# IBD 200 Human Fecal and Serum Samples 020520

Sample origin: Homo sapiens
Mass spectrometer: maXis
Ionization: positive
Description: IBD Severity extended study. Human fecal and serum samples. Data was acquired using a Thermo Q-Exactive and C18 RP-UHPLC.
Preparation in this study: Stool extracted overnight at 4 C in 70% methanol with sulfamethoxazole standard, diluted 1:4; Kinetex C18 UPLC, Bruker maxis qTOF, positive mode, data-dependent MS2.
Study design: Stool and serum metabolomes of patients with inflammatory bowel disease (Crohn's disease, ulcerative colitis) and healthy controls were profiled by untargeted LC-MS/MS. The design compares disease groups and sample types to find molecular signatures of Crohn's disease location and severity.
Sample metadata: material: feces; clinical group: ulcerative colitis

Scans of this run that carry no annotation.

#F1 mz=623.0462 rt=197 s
peak_mz	289.943	291.936	331.954	351.958	353.957	393.970	395.965	413.977	415.970	455.988	457.986	475.996	477.988	478.993	540.006	541.007	558.015	559.016
int	39	40	111	54	42	174	39	137	136	167	59	164	333	55	1000	107	296	48

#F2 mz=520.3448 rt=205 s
peak_mz	89.060	133.085	134.084	177.109	178.113	253.152
int	650	1000	132	317	105	107

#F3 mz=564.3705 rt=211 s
peak_mz	87.045	89.059	90.061	133.086	177.110
int	144	657	334	1000	327

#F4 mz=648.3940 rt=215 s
peak_mz	87.046	89.061	111.044	133.084	155.069	175.094	177.107	261.134	283.176	305.156	631.359
int	212	909	169	1000	255	164	280	252	192	169	187

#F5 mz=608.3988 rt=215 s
peak_mz	89.058	133.085	134.088	177.112	523.578	591.339	592.356
int	955	1000	125	685	114	125	135

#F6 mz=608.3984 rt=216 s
peak_mz	89.060	132.991	133.085	177.108
int	513	210	1000	228

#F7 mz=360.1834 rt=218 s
peak_mz	111.041	259.165	331.162
int	1000	882	921

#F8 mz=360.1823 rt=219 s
peak_mz	188.914
int	1000

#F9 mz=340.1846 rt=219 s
peak_mz	87.043	89.060	110.069	133.085	137.059	337.666
int	509	509	605	1000	526	728

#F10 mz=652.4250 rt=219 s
peak_mz	89.059	133.084	177.111	178.113	221.134	251.053	622.026	635.401	652.433
int	605	1000	195	142	146	128	163	171	219

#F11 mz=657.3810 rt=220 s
peak_mz	654.337	655.337
int	1000	554

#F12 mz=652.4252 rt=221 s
peak_mz	89.057	133.085	177.110	382.001
int	683	1000	500	483

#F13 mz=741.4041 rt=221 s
peak_mz	155.066
int	1000

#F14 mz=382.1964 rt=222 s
peak_mz	89.059	91.073	111.044	129.054	129.100	155.071	190.087	230.117	261.132	278.102	303.112	312.921	323.156	375.199	379.679
int	1000	349	524	428	440	584	349	476	476	512	391	494	343	422	548

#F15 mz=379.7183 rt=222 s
peak_mz	99.043	120.080	166.084	216.087	218.106	229.098	261.129	282.120	303.135	304.134	312.915	349.183	357.174
int	532	662	669	417	453	410	468	791	712	597	460	1000	871

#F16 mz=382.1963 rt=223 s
peak_mz	65.022	84.009	84.081	89.058	99.041	115.958	223.094	270.975	375.289	379.182	379.676
int	532	826	633	1000	688	652	643	707	569	826	789

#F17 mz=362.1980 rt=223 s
peak_mz	220.241	320.085
int	984	1000

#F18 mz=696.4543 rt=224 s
peak_mz	89.059	133.083	177.113	262.069
int	122	1000	221	118

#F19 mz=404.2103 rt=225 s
peak_mz	113.057	219.132	282.123	347.168	349.187	375.192	401.187	401.693	402.210
int	223	265	352	591	348	273	360	1000	216

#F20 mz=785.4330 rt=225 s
peak_mz	131.068	133.082	221.144	764.436	782.468
int	631	674	718	1000	729

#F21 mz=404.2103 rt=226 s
peak_mz	89.059	99.043	133.084	181.024	305.161	347.176	375.194	401.183	401.692
int	408	455	343	338	338	296	296	460	1000

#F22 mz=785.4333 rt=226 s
peak_mz	89.058	133.084	303.153	622.021
int	717	1000	641	706

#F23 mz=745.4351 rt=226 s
peak_mz	741.391	742.392	743.385
int	487	1000	575

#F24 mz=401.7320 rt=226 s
peak_mz	133.083	267.051	331.166	347.166	393.204
int	1000	588	680	513	529

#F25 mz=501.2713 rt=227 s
peak_mz	89.058	217.108	229.155	349.184	456.709	498.256	498.750	499.275
int	322	437	548	307	291	844	1000	337

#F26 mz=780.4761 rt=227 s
peak_mz	89.060	133.084	219.124	764.447
int	1000	786	382	503

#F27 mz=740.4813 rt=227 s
peak_mz	89.056	133.085	177.109	181.025
int	528	710	1000	365

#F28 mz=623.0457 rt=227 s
peak_mz	289.940	331.951	351.959	393.969	413.976	415.972	455.987	475.993	477.991	478.991	540.005	541.010	558.016
int	44	75	82	160	106	111	181	198	312	48	1000	140	286

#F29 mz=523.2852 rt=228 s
peak_mz	89.057	133.084	171.114	173.077	287.147	305.150	481.771	520.262	520.768	521.264	521.762
int	306	744	229	213	279	193	196	1000	970	631	236

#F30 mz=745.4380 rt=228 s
peak_mz	705.980	742.400	743.402
int	288	1000	517
